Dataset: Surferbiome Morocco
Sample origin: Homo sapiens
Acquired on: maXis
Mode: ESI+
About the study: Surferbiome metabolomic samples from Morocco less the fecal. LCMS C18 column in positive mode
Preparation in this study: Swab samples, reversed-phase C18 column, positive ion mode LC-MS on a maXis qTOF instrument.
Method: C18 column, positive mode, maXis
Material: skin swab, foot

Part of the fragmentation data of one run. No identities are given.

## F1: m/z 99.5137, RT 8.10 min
88.004(999)
97.012(585)
98.008(536)

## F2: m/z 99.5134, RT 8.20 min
99.516(999)

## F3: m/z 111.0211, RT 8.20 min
100.016(999)
74.891(986)
97.014(959)
96.009(919)
89.001(813)
109.019(813)
102.038(480)

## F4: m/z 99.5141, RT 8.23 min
97.009(999)
89.009(265)
88.002(250)

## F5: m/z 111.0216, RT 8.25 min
100.016(999)
97.009(526)
83.057(473)
106.014(473)
87.004(408)
98.963(270)
109.061(92)

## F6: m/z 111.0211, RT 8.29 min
99.015(999)
109.019(557)

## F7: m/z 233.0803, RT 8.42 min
233.080(999)
127.999(93)
217.073(71)
148.113(69)
101.065(46)

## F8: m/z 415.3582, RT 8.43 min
415.359(999)
413.267(343)
397.345(191)
175.115(185)
413.367(95)
395.370(83)
398.350(70)
121.102(69)
111.115(62)
247.163(59)
107.089(56)
283.242(56)
135.121(55)
141.095(55)
285.159(55)
215.148(54)
123.090(53)
171.119(53)
160.121(52)
243.179(52)
370.448(52)
301.146(51)
383.186(51)
78.874(50)
230.164(50)
297.266(50)
352.971(48)
413.333(48)
330.141(48)
93.071(47)
181.122(47)
285.253(47)
329.325(47)
399.362(46)
133.088(45)
397.129(45)

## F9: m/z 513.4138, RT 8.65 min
513.412(999)
108.087(88)
494.398(54)
511.395(52)
133.084(47)
511.492(47)
177.120(46)
493.387(45)
464.452(44)
137.109(42)
233.184(41)
262.199(41)
117.092(39)
119.086(39)
427.343(39)
457.274(39)
115.074(38)
139.080(38)
166.126(38)
255.159(38)
279.213(38)
232.159(37)
278.289(37)
177.152(36)
239.128(36)
336.189(36)
451.414(36)
80.955(36)
178.114(36)
95.090(35)
139.120(35)
253.228(34)
421.348(34)
428.812(34)
219.246(33)
387.281(33)

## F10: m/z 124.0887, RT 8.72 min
124.088(999)
105.959(110)
117.138(110)
106.073(92)
97.066(83)
95.047(62)

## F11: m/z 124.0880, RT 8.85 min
124.088(999)
115.963(55)
110.124(54)
106.071(30)

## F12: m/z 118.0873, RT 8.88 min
118.089(999)
101.059(141)

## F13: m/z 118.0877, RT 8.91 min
118.087(999)
98.103(134)

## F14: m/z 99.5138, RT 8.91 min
88.004(999)
97.013(944)
99.514(725)

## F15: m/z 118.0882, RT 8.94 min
118.088(999)
115.962(111)

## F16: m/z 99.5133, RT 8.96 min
99.514(999)
99.055(823)

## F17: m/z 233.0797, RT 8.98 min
233.079(999)
130.932(85)
109.027(80)
146.039(74)
130.051(65)
155.006(60)
203.112(60)
125.113(56)
119.084(53)
190.102(53)
165.793(46)
138.100(38)
111.846(32)
121.080(15)
214.163(7)

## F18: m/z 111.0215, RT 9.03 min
88.006(999)
87.004(598)

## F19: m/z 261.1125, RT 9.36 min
261.113(999)
246.954(72)
189.089(68)
232.168(64)
168.087(60)
152.910(59)
116.056(52)
184.098(49)
210.880(49)
259.048(49)
135.043(46)
227.161(46)
243.157(44)
255.906(43)
249.004(38)
167.173(35)
108.986(30)
134.102(30)
235.088(16)

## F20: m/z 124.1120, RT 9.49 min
124.112(999)
96.104(68)
107.091(23)
83.947(18)

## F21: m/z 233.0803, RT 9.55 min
233.080(999)
190.902(104)
109.897(73)
190.928(70)
148.161(65)
147.012(53)
98.888(49)
190.972(48)
193.123(48)
85.965(32)
175.100(31)
188.901(27)
172.069(16)
115.966(11)

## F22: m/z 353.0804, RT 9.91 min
351.210(999)
353.081(993)
87.093(402)
351.173(384)
219.058(331)
211.093(325)
268.181(313)
309.044(296)
282.145(278)
283.148(278)
333.208(272)
163.073(266)
175.039(266)
322.209(266)
351.139(260)
104.058(248)
230.143(242)
294.144(242)
335.307(242)
80.946(236)
272.033(236)
152.070(230)
261.218(230)
323.195(225)
173.150(219)
214.183(213)
286.843(189)
334.162(189)
335.253(183)
308.740(160)
226.948(148)
208.146(100)

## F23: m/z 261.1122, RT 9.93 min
261.115(999)
141.010(135)
125.031(130)
87.058(128)
231.245(128)
157.117(106)
259.204(72)
172.988(27)
254.201(13)

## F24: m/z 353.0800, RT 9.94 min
351.179(999)
351.215(984)
353.079(601)
218.925(521)
216.927(427)
252.836(427)
219.915(420)
90.977(405)
226.951(384)
181.076(362)
313.175(362)
107.967(348)
217.929(340)
326.194(340)
230.142(326)
284.998(326)
351.139(326)
254.223(319)
187.115(311)
128.952(297)
288.171(261)
346.732(253)
328.896(232)
216.983(210)
130.155(138)
80.944(123)
345.208(116)
130.834(94)

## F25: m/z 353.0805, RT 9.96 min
353.082(999)
230.143(507)
327.883(228)
351.214(215)
335.318(212)
113.149(209)
271.997(209)
157.988(190)
233.907(190)
286.880(186)
297.156(183)
296.310(180)
139.989(177)
250.138(177)
291.943(177)
294.919(177)
311.156(177)
347.180(177)
155.016(164)
184.044(164)
266.894(164)
134.999(157)
322.895(154)
126.856(151)
231.124(148)
330.881(148)
248.900(145)
166.878(141)
188.879(141)
90.979(138)
192.913(138)
312.197(138)
142.999(129)
255.858(129)
332.884(129)
319.247(125)

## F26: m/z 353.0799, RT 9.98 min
353.080(999)
351.214(402)
268.912(319)
230.137(295)
256.892(264)
286.234(260)
328.084(253)
311.368(250)
320.068(239)
266.913(236)
182.062(229)
300.916(225)
328.887(222)
250.902(219)
330.868(219)
272.059(212)
186.903(208)
250.936(205)
289.928(205)
135.836(198)
318.850(191)
267.917(184)
301.096(177)
313.202(177)
188.922(173)
346.994(173)
267.878(170)
124.991(166)
165.118(166)
278.905(166)
342.796(166)
230.160(163)
271.915(163)
115.968(160)
229.862(160)
272.322(160)

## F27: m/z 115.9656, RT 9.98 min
115.965(999)
113.967(210)
74.938(201)
94.954(195)
114.024(192)
108.963(180)
92.952(177)
98.963(160)
82.930(151)
95.999(145)
90.951(130)
106.945(115)

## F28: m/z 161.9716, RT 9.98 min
159.971(999)
141.960(994)
161.970(444)
143.961(430)
125.989(298)
115.964(276)
97.968(273)
132.970(268)
114.957(249)
148.966(235)
136.967(217)
111.953(203)
118.950(195)
156.995(195)
125.965(187)
142.959(179)
139.991(171)
140.950(171)
150.958(171)
151.969(165)
127.976(162)
128.959(162)
84.963(160)
113.972(160)
98.973(157)
131.933(157)
105.031(152)
144.000(152)
142.000(146)
89.943(141)
102.940(141)
129.967(135)
140.997(135)
132.949(133)

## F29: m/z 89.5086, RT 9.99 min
87.006(999)
78.000(132)
88.005(54)

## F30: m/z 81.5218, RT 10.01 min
79.019(999)
79.517(469)
75.010(221)
79.535(102)
79.209(82)
79.192(75)
79.413(75)
79.615(61)
